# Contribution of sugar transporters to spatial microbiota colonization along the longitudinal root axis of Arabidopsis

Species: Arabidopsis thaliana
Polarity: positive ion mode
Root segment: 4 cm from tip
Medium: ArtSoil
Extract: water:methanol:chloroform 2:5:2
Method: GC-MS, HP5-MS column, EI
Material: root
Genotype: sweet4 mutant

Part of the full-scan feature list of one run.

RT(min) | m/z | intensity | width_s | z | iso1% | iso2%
16.89 | 117.0 | 1.3e4 | 5 | - | - | -
16.91 | 314.3 | 1.5e4 | 2 | 1 | 24 | 7
16.97 | 333.1 | 1.6e4 | 2 | 1 | 30 | 18
16.99 | 357.2 | 2.6e4 | 2 | 1 | 32 | 12
17.05 | 73.1 | 2.9e5 | 2 | 1 | 11 | -
17.05 | 75.0 | 2.1e5 | 2 | 1 | 7 | 7
17.05 | 69.1 | 4.2e4 | 2 | - | - | -
17.05 | 185.1 | 2.7e4 | 2 | 1 | 17 | -
17.05 | 95.1 | 2.6e4 | 2 | - | - | -
17.05 | 143.1 | 2.0e4 | 2 | - | - | -
17.05 | 71.1 | 1.7e4 | 2 | - | - | -
17.05 | 111.1 | 1.6e4 | 2 | - | - | -
17.05 | 84.1 | 1.3e4 | 2 | - | - | -
17.06 | 341.3 | 7.3e5 | 2 | 1 | 27 | 8
17.06 | 117.0 | 5.3e5 | 2 | 1 | 10 | 5
17.06 | 132.0 | 3.1e5 | 2 | - | - | -
17.06 | 129.0 | 2.2e5 | 2 | 1 | 13 | -
17.06 | 145.1 | 2.1e5 | 2 | 1 | 15 | -
17.06 | 356.3 | 9.3e4 | 2 | 1 | 29 | 9
17.06 | 131.0 | 8.0e4 | 2 | - | - | -
17.06 | 201.1 | 7.8e4 | 2 | 1 | 19 | 6
17.06 | 133.1 | 7.2e4 | 2 | - | - | -
17.06 | 313.2 | 4.5e4 | 2 | 1 | 29 | -
17.06 | 297.2 | 3.9e4 | 2 | 1 | 26 | -
17.06 | 83.1 | 3.0e4 | 2 | - | - | -
17.06 | 97.1 | 2.9e4 | 2 | - | - | -
17.06 | 116.0 | 2.6e4 | 2 | - | - | -
17.06 | 187.1 | 2.6e4 | 2 | - | - | -
17.06 | 257.2 | 2.6e4 | 2 | 1 | 27 | 10
17.06 | 159.1 | 2.4e4 | 2 | 1 | 14 | 6
17.06 | 98.1 | 2.2e4 | 2 | - | - | -
17.06 | 81.1 | 1.9e4 | 2 | - | - | -
17.06 | 134.0 | 1.8e4 | 2 | - | - | -
17.06 | 67.1 | 1.6e4 | 2 | - | - | -
17.06 | 243.1 | 1.6e4 | 2 | - | - | -
17.06 | 171.1 | 1.6e4 | 2 | 1 | 16 | -
17.06 | 271.2 | 1.3e4 | 2 | 1 | 31 | 13
17.09 | 211.0 | 1.5e4 | 2 | 1 | 16 | -
17.10 | 299.1 | 2.4e4 | 2 | 1 | 29 | 16
17.10 | 227.0 | 2.1e4 | 2 | 1 | 20 | -
17.10 | 315.1 | 1.4e4 | 2 | 1 | 28 | -
17.12 | 242.1 | 1.7e4 | 2 | - | - | -
17.12 | 156.1 | 1.3e4 | 2 | - | - | -
17.12 | 414.2 | 5.3e4 | 2 | 1 | 34 | 18
17.20 | 333.1 | 1.5e4 | 2 | - | - | -
17.29 | 73.1 | 4.4e4 | 2 | 1 | 9 | -
17.29 | 221.1 | 3.8e4 | 2 | 1 | 24 | 14
17.29 | 281.0 | 3.2e4 | 2 | 1 | 29 | 19
17.29 | 207.0 | 2.1e4 | 2 | 1 | 22 | 16
17.29 | 429.1 | 5.5e4 | 2 | 1 | 44 | -
17.29 | 355.1 | 5.5e4 | 2 | 1 | 35 | 24
17.29 | 431.1 | 1.7e4 | 2 | 1 | 29 | 11
17.29 | 341.0 | 1.2e4 | 2 | 1 | 36 | 29
17.92 | 73.1 | 2.8e4 | 2 | 1 | 12 | -
17.92 | 299.1 | 2.0e4 | 2 | 1 | 28 | 15
17.92 | 387.1 | 1.6e4 | 2 | 1 | 37 | 24
18.24 | 73.1 | 4.8e4 | 2 | 1 | 11 | -
18.24 | 221.1 | 4.4e4 | 2 | 1 | 22 | 14
18.24 | 281.0 | 4.3e4 | 2 | 1 | 29 | 18
18.24 | 429.1 | 4.0e4 | 2 | 1 | 42 | 29
18.24 | 341.0 | 1.3e4 | 2 | 1 | 31 | 24
18.24 | 295.1 | 1.2e4 | 2 | 1 | 34 | 20
18.24 | 355.1 | 4.3e4 | 2 | 1 | 34 | 24
18.24 | 503.1 | 2.0e4 | 2 | 1 | 52 | -
19.01 | 204.1 | 2.0e4 | 2 | 1 | 22 | 11
19.13 | 73.1 | 4.5e4 | 2 | 1 | 10 | -
19.13 | 355.1 | 6.9e4 | 2 | 1 | 36 | 23
19.13 | 221.1 | 5.1e4 | 2 | 1 | 22 | 14
19.13 | 281.0 | 5.1e4 | 2 | 1 | 30 | 16
19.13 | 429.1 | 3.1e4 | 2 | 1 | 43 | -
19.13 | 295.1 | 1.6e4 | 2 | 1 | 30 | 19
19.13 | 341.0 | 1.3e4 | 2 | - | - | -
19.13 | 503.1 | 1.5e4 | 2 | 1 | 49 | -
19.96 | 217.1 | 4.6e5 | 2 | 1 | 24 | 11
19.96 | 73.1 | 3.8e5 | 2 | 1 | 9 | 12
19.96 | 147.1 | 2.7e5 | 2 | 1 | 16 | 11
19.96 | 271.1 | 1.8e5 | 2 | 1 | 25 | 11
19.96 | 169.0 | 1.5e5 | 2 | 1 | 16 | 8
19.96 | 103.1 | 1.1e5 | 2 | 1 | 11 | 5
19.96 | 243.1 | 1.1e5 | 2 | 1 | 22 | 29
19.96 | 129.1 | 9.7e4 | 2 | 1 | 14 | 24
19.96 | 191.1 | 7.5e4 | 2 | 1 | 19 | 11
19.96 | 204.1 | 4.7e4 | 2 | - | - | -
19.96 | 230.1 | 3.6e4 | 2 | - | - | -
19.96 | 189.1 | 3.5e4 | 2 | 1 | 23 | -
19.96 | 257.1 | 2.9e4 | 2 | 1 | 25 | -
19.96 | 231.1 | 2.6e4 | 2 | - | - | -
19.96 | 143.0 | 1.8e4 | 2 | 1 | 15 | -
19.96 | 203.1 | 1.6e4 | 2 | - | - | -
19.96 | 321.1 | 1.5e4 | 2 | 1 | 23 | 14
19.96 | 345.1 | 1.3e4 | 2 | 1 | 38 | -
19.96 | 291.1 | 1.3e4 | 2 | - | - | -
19.96 | 361.2 | 1.4e6 | 2 | 1 | 33 | 16
19.96 | 437.2 | 2.4e5 | 2 | 1 | 39 | 20
19.96 | 355.1 | 9.6e4 | 2 | 1 | 35 | 25
19.96 | 451.2 | 9.4e4 | 2 | 1 | 43 | 24
19.96 | 221.1 | 9.2e4 | 2 | 1 | 23 | 15
19.96 | 319.2 | 8.5e4 | 2 | - | - | -
19.96 | 281.0 | 6.1e4 | 2 | 1 | 29 | 19
19.96 | 331.1 | 4.5e4 | 2 | 1 | 33 | 24
19.96 | 205.1 | 4.2e4 | 2 | - | - | -
19.96 | 320.1 | 3.2e4 | 2 | - | - | -
19.96 | 229.1 | 2.9e4 | 2 | - | - | -
19.96 | 133.0 | 2.9e4 | 2 | 1 | 16 | 13
19.96 | 117.0 | 2.7e4 | 2 | 1 | 11 | 16
19.96 | 295.1 | 2.6e4 | 2 | 1 | 31 | 21
19.96 | 157.0 | 2.5e4 | 2 | 1 | 14 | 16
19.96 | 341.0 | 2.0e4 | 2 | 1 | 34 | 25
19.96 | 305.1 | 1.7e4 | 2 | - | - | -
19.96 | 155.1 | 1.7e4 | 2 | - | - | -
19.96 | 259.1 | 1.7e4 | 2 | 1 | 28 | 13
19.96 | 215.1 | 1.3e4 | 2 | - | - | -
19.97 | 429.1 | 7.5e4 | 2 | 1 | 43 | 29
19.97 | 503.1 | 1.8e4 | 2 | 1 | 49 | -
20.02 | 239.2 | 1.3e4 | 2 | 1 | 23 | -
20.11 | 239.2 | 1.9e4 | 2 | 1 | 19 | 3
20.57 | 185.1 | 3.6e4 | 2 | 1 | 12 | -
20.67 | 217.1 | 1.2e4 | 2 | - | - | -
20.67 | 204.1 | 1.8e4 | 2 | 1 | 24 | 12
20.67 | 361.2 | 1.5e4 | 2 | 1 | 33 | 17
20.74 | 221.1 | 6.9e4 | 2 | 1 | 22 | 14
20.74 | 355.1 | 6.7e4 | 2 | 1 | 36 | 24
20.74 | 281.0 | 5.6e4 | 2 | 1 | 30 | 18
20.74 | 429.1 | 5.5e4 | 2 | 1 | 43 | 28
20.74 | 73.1 | 5.0e4 | 2 | 1 | 11 | -
20.74 | 295.1 | 2.2e4 | 2 | 1 | 32 | 21
20.74 | 503.2 | 2.0e4 | 2 | 1 | 51 | -
20.74 | 341.0 | 1.9e4 | 2 | 1 | 31 | 24
21.12 | 267.2 | 1.9e4 | 1 | 1 | 22 | -
21.20 | 267.2 | 2.2e4 | 3 | 1 | 20 | -
21.47 | 221.1 | 6.3e4 | 2 | 1 | 26 | 13
21.47 | 281.0 | 5.7e4 | 2 | 1 | 29 | 18
21.47 | 73.1 | 4.7e4 | 2 | 1 | 11 | -
21.47 | 341.0 | 1.7e4 | 2 | 1 | 31 | 25
21.47 | 355.1 | 6.8e4 | 2 | 1 | 35 | 23
21.47 | 429.1 | 4.5e4 | 2 | 1 | 41 | 29
21.47 | 295.1 | 2.2e4 | 2 | 1 | 30 | 22
21.47 | 503.2 | 1.8e4 | 2 | 1 | 49 | -
21.62 | 217.1 | 1.3e4 | 3 | - | - | -
21.95 | 73.1 | 5.7e4 | 2 | 1 | 11 | -
21.95 | 324.2 | 4.3e4 | 2 | 1 | 29 | 12
21.95 | 361.2 | 3.8e4 | 1 | 1 | 33 | 17
21.95 | 217.1 | 3.7e4 | 2 | 1 | 26 | 15
21.95 | 129.0 | 1.5e4 | 2 | 1 | 17 | -
21.95 | 169.1 | 1.4e4 | 2 | 1 | 18 | 10
21.95 | 103.0 | 1.3e4 | 2 | 1 | 12 | -
21.95 | 271.1 | 1.3e4 | 2 | 1 | 22 | 15
21.95 | 243.1 | 1.3e4 | 2 | 1 | 26 | -
21.99 | 204.1 | 6.7e4 | 2 | 1 | 23 | 10
21.99 | 191.0 | 1.7e4 | 2 | - | - | -
22.15 | 73.1 | 5.2e4 | 2 | - | - | -
22.15 | 355.1 | 6.8e4 | 2 | 1 | 36 | 22
22.15 | 221.1 | 6.3e4 | 2 | 1 | 23 | 14
22.15 | 281.0 | 5.8e4 | 2 | 1 | 29 | 19
22.15 | 429.1 | 4.6e4 | 2 | 1 | 41 | 29
22.15 | 295.1 | 2.3e4 | 2 | 1 | 31 | 20
22.15 | 341.0 | 1.7e4 | 2 | 1 | 37 | 29
22.15 | 503.2 | 1.6e4 | 2 | 1 | 51 | -
22.75 | 217.1 | 1.5e4 | 3 | - | - | -
22.88 | 221.1 | 4.6e4 | 2 | 1 | 23 | 15
22.88 | 281.0 | 4.5e4 | 3 | 1 | 28 | 19
22.88 | 341.0 | 1.3e4 | 3 | - | - | -
22.88 | 355.1 | 4.2e4 | 2 | 1 | 36 | 24
22.88 | 429.1 | 3.0e4 | 2 | 1 | 45 | 30
22.88 | 295.1 | 1.6e4 | 2 | 1 | 31 | 20
23.06 | 297.1 | 1.5e4 | 2 | 1 | 32 | 16
23.52 | 83.1 | 1.8e4 | 2 | 1 | 14 | -
23.52 | 129.0 | 1.4e4 | 2 | - | - | -
23.52 | 255.2 | 1.3e4 | 2 | 1 | 23 | 19
23.70 | 221.1 | 3.1e4 | 3 | - | - | -
23.70 | 429.1 | 2.1e4 | 3 | 1 | 45 | -
23.70 | 295.1 | 1.3e4 | 2 | 1 | 27 | 23
23.71 | 355.1 | 3.0e4 | 2 | 1 | 36 | 25
23.92 | 149.1 | 1.4e4 | 3 | - | - | -
23.92 | 129.1 | 6.5e4 | 2 | 1 | 17 | 23
23.92 | 396.4 | 6.3e4 | 2 | 1 | 33 | 7
23.92 | 95.1 | 2.1e4 | 2 | - | - | -
23.92 | 133.1 | 1.9e4 | 3 | - | - | -
23.92 | 255.2 | 1.9e4 | 2 | 1 | 24 | -
23.92 | 159.1 | 1.6e4 | 2 | - | - | -
23.92 | 161.1 | 1.5e4 | 2 | - | - | -
23.92 | 135.1 | 1.5e4 | 3 | - | - | -
23.92 | 109.1 | 1.3e4 | 2 | - | - | -
23.92 | 69.1 | 1.3e4 | 3 | - | - | -
23.93 | 357.4 | 5.8e4 | 2 | 1 | 29 | 5
23.93 | 486.5 | 2.6e4 | 2 | 1 | 42 | 10
23.93 | 381.4 | 2.6e4 | 2 | 1 | 30 | 9
23.93 | 121.1 | 2.1e4 | 2 | - | - | -
23.93 | 145.1 | 2.0e4 | 2 | - | - | -
23.93 | 107.1 | 1.8e4 | 2 | - | - | -
23.93 | 119.1 | 1.7e4 | 2 | - | - | -
23.93 | 356.3 | 1.7e4 | 2 | - | - | -
23.93 | 81.1 | 1.5e4 | 2 | - | - | -
23.93 | 275.2 | 1.3e4 | 2 | 1 | 23 | 5
23.93 | 105.1 | 1.4e4 | 2 | - | - | -
24.68 | 221.1 | 2.3e4 | 3 | 1 | 25 | 15
24.68 | 355.1 | 2.1e4 | 3 | 1 | 36 | 25
24.68 | 429.1 | 1.4e4 | 3 | 1 | 41 | -
25.85 | 355.1 | 1.5e4 | 4 | - | - | -
25.85 | 221.1 | 1.7e4 | 4 | - | - | -
